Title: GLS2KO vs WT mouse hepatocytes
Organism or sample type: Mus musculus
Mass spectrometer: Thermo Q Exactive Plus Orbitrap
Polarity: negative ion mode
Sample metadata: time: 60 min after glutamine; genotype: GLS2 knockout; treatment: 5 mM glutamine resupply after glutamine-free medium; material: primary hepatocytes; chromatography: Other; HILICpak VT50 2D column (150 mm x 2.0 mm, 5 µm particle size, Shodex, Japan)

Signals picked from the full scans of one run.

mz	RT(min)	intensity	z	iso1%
68.9959	49.62	1.4e5	-	-
330.9386	49.62	5.1e4	-	-
274.0339	49.63	8.2e4	1	5
226.9950	49.63	7.1e4	-	-
318.7381	49.63	4.9e4	-	-
226.8308	49.65	1.0e5	-	-
250.8408	49.65	9.6e4	-	-
126.8589	49.65	7.3e4	-	-
126.9515	49.66	6.4e4	-	-
211.8830	49.68	4.1e4	-	-
174.0775	49.69	2.4e5	1	10
107.0253	49.69	6.8e4	-	-
129.0195	49.69	4.8e4	-	-
127.6021	49.71	1.0e5	-	-
126.2141	49.71	1.0e5	-	-
126.8843	49.73	8.3e4	-	-
115.0039	49.76	1.7e5	-	-
126.9519	49.76	9.2e4	-	-
384.9290	49.76	8.8e4	-	-
101.0245	49.76	7.9e4	-	-
413.9445	49.76	6.3e4	-	-
98.8492	49.76	6.0e4	-	-
327.3042	49.76	5.7e4	-	-
563.5559	49.76	4.8e4	-	-
316.7399	49.78	1.1e5	-	-
126.9243	49.79	6.0e4	-	-
87.0089	49.81	4.6e4	-	-
189.9011	49.82	9.3e4	-	-
69.0095	49.82	8.3e4	-	-
126.9345	49.82	4.9e4	-	-
357.9011	49.82	4.8e4	-	-
586.8903	49.84	1.6e5	-	-
126.9266	49.84	5.7e4	-	-
126.9249	49.87	2.0e5	-	-
126.8849	49.87	1.7e5	-	-
126.8583	49.87	1.1e5	-	-
127.0513	49.89	1.6e5	-	-
126.2137	49.89	1.3e5	-	-
127.6024	49.89	1.3e5	-	-
328.5181	49.89	5.4e4	-	-
